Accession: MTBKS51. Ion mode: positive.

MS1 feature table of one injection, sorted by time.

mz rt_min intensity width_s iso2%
131.969 18.04 4.0e1 6 -
363.784 18.05 1.2e2 11 -
318.789 18.05 6.5e1 11 -
276.890 18.05 5.8e1 11 -
145.929 18.05 5.3e1 9 -
112.959 18.05 5.1e1 19 -
263.863 18.05 6.4e1 9 -
244.864 18.05 5.4e1 10 -
288.885 18.06 5.4e1 5 -
139.963 18.07 1.2e2 10 -
155.986 18.09 3.7e1 8 -
143.960 18.10 6.7e1 20 -
259.882 18.16 4.7e1 7 -
263.864 18.23 3.8e1 8 -
287.885 18.24 7.1e1 6 -
114.963 18.24 6.2e1 12 -
143.959 18.27 5.0e1 8 -
246.857 18.27 1.2e2 7 -
151.947 18.27 4.0e1 6 -
118.939 18.37 5.4e1 6 -
145.932 18.37 4.8e1 6 -
246.859 18.40 7.1e1 11 -
159.965 18.41 3.9e1 7 -
258.878 18.50 4.6e1 11 -
158.000 18.54 4.4e1 21 -
182.975 18.54 4.1e1 4 -
145.929 18.55 5.0e1 18 -
139.963 18.57 5.1e1 5 -
135.943 18.59 5.3e1 14 -
186.955 18.63 4.1e1 5 -
246.859 18.63 3.8e1 16 -
146.936 18.67 5.7e1 17 -
146.935 18.71 5.4e1 14 -
145.926 18.81 4.4e1 4 -
146.933 19.06 4.5e1 10 -
145.930 19.08 5.6e1 7 -
130.963 19.36 4.0e1 6 -
